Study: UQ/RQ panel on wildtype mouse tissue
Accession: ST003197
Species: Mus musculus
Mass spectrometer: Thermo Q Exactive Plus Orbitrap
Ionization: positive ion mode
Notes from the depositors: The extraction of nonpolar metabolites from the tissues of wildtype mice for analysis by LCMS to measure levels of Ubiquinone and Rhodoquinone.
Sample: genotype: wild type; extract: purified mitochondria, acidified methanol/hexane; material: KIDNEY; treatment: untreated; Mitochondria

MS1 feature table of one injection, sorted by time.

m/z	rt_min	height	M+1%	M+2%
726.580	4.50	1.2e5	-	-
843.671	4.50	9.1e4	-	-
698.558	4.50	7.7e4	-	-
880.566	4.50	6.7e4	-	-
876.653	4.50	6.4e4	-	-
860.612	4.51	1.8e5	-	-
631.548	4.51	1.8e5	-	-
798.653	4.51	1.8e5	-	-
730.551	4.51	1.5e5	-	-
675.516	4.51	1.3e5	38	-
881.748	4.51	1.1e5	-	-
891.619	4.51	9.9e4	-	-
911.740	4.51	9.7e4	-	-
910.587	4.51	9.4e4	-	-
744.441	4.51	8.2e4	-	-
955.727	4.52	1.8e5	-	-
773.618	4.52	1.6e5	-	-
927.731	4.52	1.5e5	-	-
844.653	4.52	1.5e5	-	-
953.717	4.52	1.4e5	-	-
658.771	4.52	1.4e5	-	-
977.735	4.52	1.3e5	-	-
926.750	4.52	1.2e5	-	-
732.536	4.52	1.0e5	-	-
632.419	4.52	1.0e5	-	-
947.700	4.52	9.8e4	-	-
631.419	4.52	8.9e4	-	-
618.976	4.52	8.7e4	45	-
746.607	4.52	8.7e4	-	-
963.713	4.52	7.1e4	-	-
884.597	4.52	6.8e4	-	-
948.684	4.52	6.4e4	-	-
713.449	4.52	5.2e4	-	-
898.581	4.52	4.0e4	-	-
954.723	4.53	1.8e5	-	-
629.459	4.53	1.8e5	-	-
808.580	4.53	1.7e5	-	-
895.725	4.53	1.7e5	-	-
978.740	4.53	1.6e5	-	-
989.730	4.53	1.5e5	-	-
924.611	4.53	1.3e5	-	-
669.972	4.53	1.3e5	47	-
742.047	4.53	1.1e5	-	-
657.977	4.53	1.0e5	-	-
909.583	4.53	1.0e5	-	-
880.593	4.53	7.5e4	-	-
632.636	4.53	7.5e4	-	-
699.559	4.54	1.8e5	-	-
820.511	4.54	1.7e5	-	-
827.679	4.54	1.6e5	-	-
794.682	4.54	1.6e5	-	-
776.597	4.54	1.5e5	-	-
754.062	4.54	1.5e5	-	-
877.577	4.54	1.2e5	-	-
743.054	4.54	9.4e4	-	-
882.747	4.54	7.6e4	-	-
979.702	4.54	6.6e4	-	-
958.726	4.55	1.3e5	-	-
923.606	4.55	1.2e5	-	-
859.680	4.55	1.2e5	-	-
902.588	4.55	1.2e5	-	-
922.615	4.55	1.1e5	-	-
951.717	4.55	9.9e4	-	-
984.720	4.55	9.7e4	-	-
907.580	4.55	9.5e4	-	-
883.607	4.55	9.5e4	-	-
695.462	4.55	9.0e4	-	-
883.758	4.55	8.2e4	-	-
908.771	4.55	7.0e4	-	-
649.634	4.55	6.3e4	-	-
881.775	4.56	1.8e5	-	-
840.671	4.56	1.7e5	-	-
784.566	4.56	1.5e5	-	-
742.572	4.56	1.5e5	-	-
946.725	4.56	9.1e4	-	-
625.399	4.56	8.8e4	-	-
949.684	4.56	8.7e4	-	-
926.765	4.56	7.9e4	-	-
932.681	4.56	7.4e4	-	-
908.605	4.56	6.8e4	-	-
727.459	4.56	5.0e4	-	-
743.575	4.57	1.8e5	-	-
907.795	4.57	1.4e5	-	-
789.648	4.57	1.2e5	-	-
919.725	4.57	9.8e4	-	-
935.632	4.57	9.6e4	-	-
876.799	4.57	9.6e4	-	-
917.708	4.57	9.1e4	-	-
894.748	4.57	8.2e4	-	-
638.598	4.57	4.3e4	-	-
767.400	4.57	4.2e4	-	-
881.584	4.57	1.6e5	61	-
621.412	4.57	1.4e5	41	-
876.643	4.57	1.3e5	-	-
770.626	4.57	1.2e5	-	-
875.644	4.57	1.2e5	-	-
756.594	4.57	1.2e5	-	-
752.547	4.57	1.1e5	-	-
954.735	4.57	1.1e5	-	-
860.623	4.57	1.1e5	-	-
